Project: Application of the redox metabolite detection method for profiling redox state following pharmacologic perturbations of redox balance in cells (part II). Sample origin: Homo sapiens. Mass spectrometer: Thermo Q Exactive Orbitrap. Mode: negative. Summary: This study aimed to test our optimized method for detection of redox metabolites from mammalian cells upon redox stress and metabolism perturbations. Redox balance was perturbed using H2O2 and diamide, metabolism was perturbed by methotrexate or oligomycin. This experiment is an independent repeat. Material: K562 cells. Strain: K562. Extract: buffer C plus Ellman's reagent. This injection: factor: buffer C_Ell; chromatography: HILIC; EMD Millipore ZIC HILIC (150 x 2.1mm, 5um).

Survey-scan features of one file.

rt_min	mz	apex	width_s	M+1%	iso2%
11.96	96.960	2.2e6	7	-	-
11.98	482.961	3.4e7	14	10	3
12.00	504.930	2.9e6	14	24	14
12.00	402.996	2.3e6	16	12	-
12.02	251.962	1.6e6	14	22	-
12.07	128.035	1.4e6	7	-	-
12.10	98.956	2.1e6	11	-	-
12.14	194.928	3.0e7	15	0	9
12.14	216.910	1.7e6	15	-	-
12.14	290.968	1.6e6	21	5	3
12.18	173.009	3.1e6	13	7	-
12.18	129.019	2.0e6	15	6	-
12.21	111.009	2.5e6	9	-	-
12.25	191.020	3.8e7	33	7	1
12.25	338.989	5.5e6	27	7	3
12.25	96.970	2.0e6	52	-	-
12.29	154.015	1.3e6	15	7	-
12.32	216.981	1.2e6	15	9	5
12.36	481.978	4.4e6	17	-	-
12.39	128.035	1.5e6	22	-	-
12.58	123.999	3.3e6	9	-	-
12.61	106.996	5.4e6	9	-	-
12.61	128.035	1.6e6	35	-	-
12.65	122.991	2.1e6	9	-	-
12.72	153.997	6.1e7	20	-	-
12.72	108.004	4.7e6	17	6	-
12.72	197.994	3.4e6	17	-	-
12.72	151.994	3.0e6	20	10	14
12.72	198.986	2.6e6	11	-	-
12.72	110.991	1.7e6	11	-	-
12.76	197.987	5.6e8	20	7	5
12.76	106.996	1.2e7	13	8	5
12.76	152.989	1.1e7	17	-	-
12.76	123.999	8.3e6	13	8	5
12.76	122.991	3.9e6	13	6	24
12.78	418.963	1.5e6	14	-	-
12.79	197.977	4.1e6	20	-	-
12.79	155.000	4.0e6	22	-	-
12.79	155.993	2.5e6	22	-	-
12.79	197.999	1.6e6	17	-	-
12.83	213.982	1.6e6	22	-	-
13.05	579.029	4.7e6	13	20	4
13.08	216.015	2.2e6	20	8	1
13.16	226.030	1.3e6	13	15	-
13.19	453.067	2.5e6	13	16	3
13.34	198.004	1.2e6	50	7	-
13.48	128.035	1.2e6	37	7	-
13.56	145.098	2.3e6	20	7	-
13.67	320.063	1.1e7	11	12	2
13.67	302.052	4.7e6	11	11	2
13.99	175.025	4.8e6	148	7	-
14.06	369.199	2.8e6	30	13	-
14.14	173.105	6.0e7	22	7	-
14.14	131.083	1.1e7	22	6	1
14.14	156.078	1.3e6	22	-	-
14.17	347.217	3.5e6	21	13	-
14.19	521.328	5.2e6	18	20	-
14.19	695.444	2.5e6	17	30	-
14.39	195.087	1.2e6	48	7	-
14.57	128.035	1.2e6	55	-	-
15.61	410.961	4.1e6	21	16	7
18.84	230.936	1.3e6	25	-	-
18.85	348.388	1.3e6	18	-	-
18.87	144.976	2.5e6	36	-	-
18.87	189.943	2.1e6	28	-	-
18.87	314.900	1.3e6	18	-	-
18.87	771.748	1.3e6	19	-	-
18.91	228.932	9.0e7	26	-	-
18.91	294.904	5.3e7	23	-	-
18.91	334.896	5.0e7	22	4	2
18.91	347.886	1.5e7	20	6	-
18.91	206.950	1.4e7	30	-	-
18.91	506.832	1.4e7	20	6	-
18.91	367.882	1.3e7	19	-	-
18.91	612.799	1.2e7	20	7	4
18.91	312.914	7.8e6	23	4	-
18.91	824.729	7.6e6	21	11	5
18.91	930.694	4.2e6	21	10	-
18.91	632.795	2.8e6	15	-	-
18.91	665.781	2.2e6	19	-	-
18.91	401.370	1.4e6	19	-	-
18.91	897.708	1.2e6	17	-	-
18.94	188.939	8.5e7	30	-	-
18.94	162.960	3.7e7	28	-	-
18.94	440.861	2.4e7	20	6	3
18.94	268.924	1.0e7	23	3	2
18.94	546.825	7.4e6	20	7	4
18.94	718.764	3.2e6	21	-	-
18.94	738.761	1.7e6	19	-	-
18.96	685.779	1.9e6	18	10	-
18.98	122.968	6.2e7	32	1	-
18.98	400.868	5.0e7	22	5	2
18.98	100.986	2.7e7	28	-	-
18.98	166.957	1.2e7	32	-	-
18.98	140.978	1.2e7	32	-	-
18.98	184.968	5.3e6	30	-	-
18.98	229.935	2.2e6	23	-	-
18.98	559.816	2.2e6	19	9	-
18.98	96.988	2.0e6	28	-	-
18.98	295.907	1.9e6	23	-	-
18.98	272.922	1.8e6	21	-	-
18.98	145.984	1.2e6	28	-	-
19.00	579.812	1.9e6	19	-	-
19.44	244.906	1.4e6	10	2	7
19.48	204.913	3.2e6	13	3	7
19.50	260.880	1.4e6	10	2	13
19.55	138.942	3.3e6	22	1	7
19.55	118.958	1.6e6	9	-	-
19.55	182.931	1.2e6	22	-	-
19.57	220.887	5.9e6	20	2	15
19.59	72.970	8.2e6	11	-	-
19.63	276.854	2.7e6	18	-	-
19.63	358.800	1.8e6	19	5	28
19.70	116.960	3.1e7	28	1	1
19.70	72.970	9.6e6	7	-	-
19.70	160.950	8.7e6	20	3	8
19.70	154.916	8.1e6	22	1	14
19.70	198.905	7.9e6	22	3	15
19.70	436.774	1.2e6	16	5	40
19.72	292.828	7.3e6	17	3	29
19.72	430.741	1.7e6	16	4	46
19.73	236.861	2.4e7	20	2	22
19.73	374.774	4.7e6	15	4	35
19.73	336.818	3.4e6	17	4	29
19.73	512.686	1.3e6	20	7	56
19.92	72.970	6.4e6	11	-	-
20.17	72.970	1.4e6	11	-	-
